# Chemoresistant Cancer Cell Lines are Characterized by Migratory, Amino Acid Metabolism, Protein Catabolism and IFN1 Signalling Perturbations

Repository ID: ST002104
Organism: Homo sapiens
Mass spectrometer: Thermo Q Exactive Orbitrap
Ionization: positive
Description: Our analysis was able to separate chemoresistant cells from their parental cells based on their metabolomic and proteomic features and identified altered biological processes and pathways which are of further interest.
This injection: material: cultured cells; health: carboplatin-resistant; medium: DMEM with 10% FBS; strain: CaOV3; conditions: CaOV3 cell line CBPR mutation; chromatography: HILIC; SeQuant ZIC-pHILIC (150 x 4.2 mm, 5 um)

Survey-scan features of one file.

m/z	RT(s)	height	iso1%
745.6504	195	1.3e6	-
424.3067	195	1.2e6	-
407.2794	195	1.2e6	-
576.4093	195	1.2e6	-
620.4371	195	1.0e6	-
796.6214	195	4.8e6	-
742.5762	195	4.5e6	-
776.5770	195	3.7e6	-
833.5886	195	3.6e6	-
818.6037	195	2.9e6	73
729.5246	195	2.9e6	-
740.6198	195	2.9e6	-
209.1539	195	1.6e6	-
768.5956	196	4.8e6	-
836.6134	196	4.4e6	55
381.2975	196	4.1e6	-
690.5431	196	3.2e6	-
771.6099	196	3.1e6	-
87.1760	196	2.2e6	-
337.3299	196	2.1e6	-
802.5936	196	1.5e6	-
368.3161	196	1.2e6	-
87.4000	197	3.7e6	-
702.5053	197	3.2e6	45
772.5798	197	2.8e6	-
717.5594	197	2.4e6	-
488.3589	197	1.6e6	-
678.5035	198	4.0e6	-
87.5115	198	1.8e6	-
316.2848	198	1.8e6	-
310.3106	199	3.7e6	-
450.3798	199	3.0e6	43
717.6157	199	2.8e6	-
378.2651	199	2.1e6	-
370.3305	199	1.7e6	-
739.6110	199	1.3e6	-
733.4886	199	1.2e6	-
87.2874	199	1.1e6	-
184.0743	199	1.0e6	-
772.6188	200	4.6e6	-
